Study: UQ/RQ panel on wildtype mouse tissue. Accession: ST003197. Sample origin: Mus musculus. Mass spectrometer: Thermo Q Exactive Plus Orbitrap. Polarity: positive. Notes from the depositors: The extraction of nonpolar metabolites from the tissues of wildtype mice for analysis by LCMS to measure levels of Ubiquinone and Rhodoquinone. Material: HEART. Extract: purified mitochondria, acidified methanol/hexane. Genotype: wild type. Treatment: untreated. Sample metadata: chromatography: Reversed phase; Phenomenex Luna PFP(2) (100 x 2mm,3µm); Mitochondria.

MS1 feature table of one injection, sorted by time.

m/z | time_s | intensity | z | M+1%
681.615 | 273 | 4.9e4 | - | -
714.200 | 273 | 4.8e4 | - | -
707.644 | 273 | 4.7e4 | - | -
928.758 | 273 | 4.7e4 | - | -
820.723 | 273 | 4.5e4 | - | -
992.745 | 273 | 4.3e4 | - | -
874.647 | 273 | 4.3e4 | - | -
655.584 | 273 | 4.2e4 | - | -
616.562 | 273 | 4.1e4 | - | -
984.731 | 273 | 4.1e4 | - | -
950.806 | 273 | 4.0e4 | - | -
668.623 | 273 | 3.9e4 | - | -
965.761 | 273 | 3.7e4 | - | -
948.748 | 273 | 3.7e4 | - | -
986.749 | 273 | 3.6e4 | - | -
983.729 | 273 | 3.4e4 | - | -
739.654 | 273 | 3.4e4 | - | -
981.749 | 273 | 2.8e4 | - | -
952.784 | 274 | 6.7e4 | 1 | 75
958.718 | 274 | 6.1e4 | - | -
686.250 | 274 | 5.3e4 | - | -
876.639 | 274 | 5.2e4 | 1 | 75
648.588 | 274 | 4.7e4 | - | -
902.675 | 274 | 4.6e4 | - | -
809.722 | 274 | 4.1e4 | - | -
613.519 | 274 | 2.2e4 | - | -
666.627 | 274 | 5.1e4 | - | -
640.589 | 274 | 4.0e4 | - | -
623.582 | 274 | 3.5e4 | - | -
718.632 | 274 | 2.8e4 | - | -
881.614 | 274 | 2.2e4 | - | -
866.738 | 275 | 6.6e4 | 1 | 68
638.437 | 275 | 6.4e4 | 1 | 40
849.621 | 275 | 6.1e4 | - | -
736.666 | 275 | 4.9e4 | - | -
640.580 | 275 | 4.3e4 | - | -
875.646 | 275 | 4.1e4 | - | -
723.653 | 275 | 3.4e4 | - | -
904.686 | 275 | 3.4e4 | - | -
732.638 | 275 | 3.3e4 | - | -
691.042 | 275 | 2.1e4 | - | -
810.712 | 276 | 6.2e4 | - | -
798.657 | 276 | 5.2e4 | - | -
733.536 | 276 | 5.0e4 | - | -
685.571 | 276 | 4.0e4 | - | -
804.596 | 276 | 3.8e4 | - | -
781.674 | 276 | 2.9e4 | - | -
877.653 | 276 | 2.7e4 | - | -
797.666 | 276 | 2.6e4 | - | -
692.193 | 276 | 2.4e4 | - | -
686.408 | 276 | 6.8e4 | - | -
908.746 | 276 | 5.7e4 | - | -
830.330 | 276 | 5.3e4 | 1 | 53
686.236 | 276 | 5.3e4 | - | -
650.616 | 276 | 4.6e4 | - | -
909.736 | 276 | 4.0e4 | - | -
824.672 | 276 | 3.9e4 | - | -
796.679 | 276 | 3.0e4 | - | -
684.571 | 276 | 2.4e4 | - | -
882.715 | 276 | 2.4e4 | - | -
799.666 | 277 | 4.3e4 | - | -
790.680 | 277 | 4.1e4 | - | -
611.460 | 277 | 2.8e4 | - | -
630.545 | 277 | 2.8e4 | - | -
853.592 | 277 | 1.7e4 | - | -
760.211 | 277 | 1.6e4 | - | -
854.730 | 277 | 5.2e4 | 1 | 67
631.557 | 277 | 4.8e4 | - | -
638.574 | 277 | 4.7e4 | - | -
722.655 | 278 | 6.2e4 | - | -
614.545 | 278 | 4.4e4 | - | -
636.557 | 279 | 6.8e4 | - | -
642.514 | 279 | 5.4e4 | 1 | 56
688.606 | 279 | 4.4e4 | - | -
615.577 | 279 | 3.8e4 | - | -
883.696 | 279 | 3.5e4 | - | -
669.415 | 279 | 3.3e4 | - | -
615.494 | 279 | 3.0e4 | - | -
881.753 | 279 | 2.8e4 | - | -
973.757 | 279 | 2.2e4 | - | -
624.320 | 279 | 7.3e4 | - | -
814.649 | 279 | 4.9e4 | - | -
926.797 | 279 | 4.4e4 | - | -
817.615 | 279 | 4.3e4 | - | -
644.591 | 280 | 6.0e4 | 1 | 51
791.547 | 280 | 5.6e4 | - | -
946.744 | 280 | 3.6e4 | - | -
776.561 | 280 | 6.6e4 | - | -
894.724 | 280 | 3.8e4 | - | -
804.694 | 280 | 3.0e4 | - | -
661.506 | 280 | 2.5e4 | - | -
796.541 | 281 | 7.0e4 | - | -
625.480 | 281 | 6.1e4 | - | -
708.767 | 282 | 7.0e4 | - | -
615.623 | 282 | 5.4e4 | - | -
855.333 | 282 | 5.4e4 | - | -
980.789 | 282 | 4.7e4 | - | -
616.467 | 282 | 4.6e4 | - | -
691.917 | 282 | 7.0e4 | 2 | 111
664.823 | 282 | 7.0e4 | - | -
788.515 | 282 | 6.9e4 | - | -
789.518 | 282 | 6.2e4 | - | -
608.497 | 282 | 5.4e4 | - | -
765.379 | 282 | 5.3e4 | - | -
666.344 | 282 | 5.3e4 | - | -
852.379 | 282 | 5.2e4 | - | -
756.347 | 282 | 4.3e4 | - | -
812.354 | 282 | 3.7e4 | - | -
753.955 | 283 | 7.0e4 | - | -
921.727 | 283 | 6.8e4 | - | -
713.433 | 283 | 6.1e4 | - | -
850.381 | 283 | 6.0e4 | - | -
670.415 | 283 | 5.5e4 | - | -
606.386 | 283 | 5.1e4 | - | -
702.535 | 283 | 4.8e4 | - | -
851.372 | 283 | 4.2e4 | - | -
660.494 | 283 | 3.0e4 | - | -
702.616 | 283 | 4.3e4 | - | -
743.398 | 283 | 4.0e4 | - | -
816.643 | 283 | 3.5e4 | - | -
811.350 | 284 | 7.2e4 | - | -
810.357 | 284 | 6.8e4 | - | -
819.595 | 284 | 5.2e4 | - | -
842.668 | 284 | 3.9e4 | - | -
775.559 | 285 | 7.4e4 | - | -
920.727 | 285 | 6.3e4 | - | -
858.667 | 285 | 5.6e4 | - | -
643.369 | 285 | 4.5e4 | - | -
790.576 | 285 | 4.4e4 | - | -
814.638 | 285 | 7.4e4 | - | -
835.586 | 285 | 6.9e4 | - | -
734.649 | 285 | 6.9e4 | - | -
934.732 | 285 | 6.8e4 | - | -
600.559 | 285 | 6.6e4 | - | -
831.630 | 285 | 5.7e4 | 1 | 84
777.568 | 285 | 5.5e4 | - | -
605.519 | 285 | 3.3e4 | - | -
948.746 | 285 | 3.1e4 | - | -
658.507 | 285 | 2.8e4 | - | -
624.388 | 285 | 2.6e4 | - | -
613.477 | 286 | 3.5e4 | - | -
787.602 | 286 | 7.4e4 | - | -
658.608 | 286 | 7.2e4 | 1 | 64
635.464 | 286 | 3.7e4 | - | -
696.168 | 286 | 2.4e4 | - | -
734.188 | 286 | 2.3e4 | - | -
812.510 | 286 | 2.3e4 | - | -
678.625 | 286 | 1.8e4 | - | -
615.487 | 286 | 1.7e4 | - | -
784.672 | 287 | 7.5e4 | 1 | 73
897.736 | 287 | 6.0e4 | - | -
922.734 | 287 | 5.3e4 | - | -
850.760 | 287 | 5.0e4 | - | -
894.730 | 287 | 5.0e4 | - | -
896.732 | 287 | 4.9e4 | - | -
700.572 | 287 | 4.8e4 | - | -
616.465 | 287 | 4.4e4 | - | -
929.737 | 287 | 4.2e4 | - | -
952.779 | 287 | 3.9e4 | - | -
923.763 | 287 | 3.8e4 | - | -
743.628 | 287 | 3.6e4 | - | -
899.744 | 287 | 3.5e4 | - | -
944.735 | 287 | 3.4e4 | - | -
972.745 | 287 | 3.4e4 | - | -
791.541 | 287 | 3.4e4 | - | -
873.696 | 287 | 3.3e4 | - | -
946.732 | 287 | 3.3e4 | - | -
705.511 | 287 | 3.3e4 | - | -
678.171 | 287 | 3.3e4 | - | -
955.753 | 287 | 3.2e4 | - | -
957.738 | 287 | 3.2e4 | - | -
891.677 | 287 | 3.2e4 | - | -
728.162 | 287 | 3.2e4 | - | -
729.607 | 287 | 3.0e4 | - | -
820.721 | 287 | 3.0e4 | - | -
701.534 | 287 | 2.9e4 | - | -
973.735 | 287 | 2.9e4 | - | -
932.732 | 287 | 2.9e4 | - | -
758.639 | 287 | 2.9e4 | - | -
772.641 | 287 | 2.7e4 | - | -
738.659 | 287 | 2.7e4 | - | -
752.657 | 287 | 2.4e4 | - | -
987.756 | 287 | 2.2e4 | - | -
710.633 | 287 | 2.1e4 | - | -
761.202 | 287 | 2.1e4 | - | -
687.565 | 287 | 2.0e4 | - | -
719.151 | 287 | 1.9e4 | - | -
725.620 | 287 | 1.8e4 | - | -
729.250 | 288 | 5.8e4 | - | -
643.517 | 288 | 5.0e4 | - | -
883.704 | 288 | 4.9e4 | - | -
692.645 | 288 | 4.7e4 | 1 | 39
869.724 | 288 | 4.6e4 | - | -
716.637 | 288 | 4.6e4 | 1 | 59
647.201 | 288 | 4.0e4 | - | -
727.615 | 288 | 3.7e4 | - | -
925.753 | 288 | 3.6e4 | 1 | 87
699.607 | 288 | 3.5e4 | - | -
984.781 | 288 | 2.9e4 | - | -
659.496 | 288 | 2.9e4 | - | -
